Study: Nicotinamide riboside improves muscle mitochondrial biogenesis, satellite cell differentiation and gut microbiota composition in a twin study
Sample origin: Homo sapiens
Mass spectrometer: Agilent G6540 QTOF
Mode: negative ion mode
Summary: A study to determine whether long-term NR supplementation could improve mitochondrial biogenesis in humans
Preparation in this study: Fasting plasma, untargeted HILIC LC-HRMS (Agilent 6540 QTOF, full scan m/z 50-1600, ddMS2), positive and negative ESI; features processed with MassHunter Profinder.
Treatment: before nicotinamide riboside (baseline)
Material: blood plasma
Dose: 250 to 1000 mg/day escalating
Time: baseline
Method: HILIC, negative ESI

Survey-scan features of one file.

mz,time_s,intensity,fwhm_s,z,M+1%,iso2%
242.991,567,1.1e3,5,-,-,-
344.988,567,1.0e3,15,-,-,-
259.001,568,1.1e3,21,-,-,-
555.001,568,1.1e3,13,-,-,-
594.998,568,1.0e3,10,-,-,-
500.991,569,1.0e3,13,-,-,-
440.993,570,1.2e3,20,-,-,-
488.989,570,1.1e3,9,-,-,-
504.995,570,1.0e3,10,-,-,-
346.995,571,1.1e3,15,-,-,-
410.992,571,1.1e3,56,-,-,-
244.987,571,1.3e3,20,-,-,-
226.994,571,1.1e3,3,-,-,-
396.993,572,1.1e3,40,-,-,-
524.993,572,1.1e3,50,-,-,-
548.994,573,1.1e3,23,-,-,-
636.995,573,1.0e3,7,-,-,-
358.995,573,1.6e3,78,-,-,-
364.991,573,1.1e3,9,-,-,-
559.000,574,1.1e3,5,-,-,-
354.993,574,1.1e3,26,-,-,-
434.993,575,1.4e3,18,-,-,-
438.995,575,1.3e3,33,-,-,-
432.997,575,1.2e3,13,-,-,-
256.988,575,1.2e3,35,-,-,-
582.996,575,1.1e3,28,-,-,-
508.993,575,1.1e3,24,-,-,-
340.996,576,1.1e3,38,-,-,-
564.997,576,1.1e3,24,-,-,-
404.996,577,1.2e3,15,-,-,-
418.997,578,1.1e3,7,-,-,-
356.994,578,1.7e3,73,-,-,-
244.989,578,1.3e3,9,-,-,-
562.996,578,1.2e3,23,-,-,-
482.994,578,1.1e3,23,-,-,-
238.995,578,1.0e3,10,-,-,-
390.996,579,1.1e3,15,-,-,-
540.994,579,1.1e3,81,-,-,-
572.999,579,1.1e3,7,-,-,-
418.990,579,1.1e3,15,-,-,-
384.993,579,1.1e3,18,-,-,-
342.990,579,1.1e3,52,-,-,-
472.997,580,1.2e3,54,-,-,-
284.995,581,1.0e3,11,-,-,-
318.987,581,1.5e3,68,-,-,-
344.989,581,1.1e3,13,-,-,-
324.993,582,1.2e3,12,-,-,-
332.998,582,1.1e3,28,-,-,-
1035.000,582,1.1e3,18,-,-,-
614.998,582,1.1e3,48,-,-,-
400.994,582,1.3e3,15,-,-,-
376.989,582,1.2e3,18,-,-,-
498.997,582,1.1e3,71,-,-,-
678.994,582,1.1e3,9,-,-,-
420.996,582,1.0e3,24,-,-,-
486.998,583,1.2e3,6,-,-,-
230.986,583,1.0e3,5,-,-,-
294.984,584,1.6e3,21,-,-,-
230.988,584,1.3e3,19,-,-,-
392.987,584,1.1e3,10,-,-,-
452.994,584,1.1e3,27,-,-,-
334.989,586,1.1e3,18,-,-,-
450.995,586,1.1e3,7,-,-,-
612.997,586,1.1e3,10,-,-,-
458.989,587,1.1e3,25,-,-,-
550.995,587,1.1e3,24,-,-,-
566.998,587,1.0e3,13,-,-,-
536.997,587,1.1e3,24,-,-,-
362.993,587,1.0e3,10,-,-,-
336.992,588,1.2e3,17,-,-,-
552.992,589,1.2e3,7,-,-,-
384.995,589,1.2e3,17,-,-,-
440.997,590,1.3e3,12,-,-,-
422.999,590,1.2e3,9,-,-,-
406.990,590,1.2e3,7,-,-,-
338.995,590,1.0e3,15,-,-,-
388.995,590,1.0e3,7,-,-,-
296.996,591,1.1e3,8,-,-,-
368.991,591,1.1e3,34,-,-,-
454.993,591,1.0e3,4,-,-,-
448.995,592,1.4e3,23,-,-,-
378.998,592,1.1e3,7,-,-,-
518.988,592,1.0e3,4,-,-,-
454.999,592,1.2e3,31,-,-,-
430.990,592,1.1e3,20,-,-,-
382.993,593,1.2e3,23,-,-,-
292.987,593,1.1e3,9,-,-,-
226.993,594,1.2e3,9,-,-,-
322.994,594,1.2e3,31,-,-,-
326.993,595,1.1e3,4,-,-,-
716.995,595,1.0e3,10,-,-,-
350.996,595,1.1e3,12,-,-,-
376.994,595,1.1e3,3,-,-,-
294.986,596,1.3e3,15,-,-,-
400.993,596,1.2e3,18,-,-,-
406.995,596,1.1e3,7,-,-,-
344.985,597,1.3e3,7,-,-,-
622.997,597,1.1e3,11,-,-,-
466.993,597,1.0e3,13,-,-,-
244.987,598,1.6e3,14,-,-,-
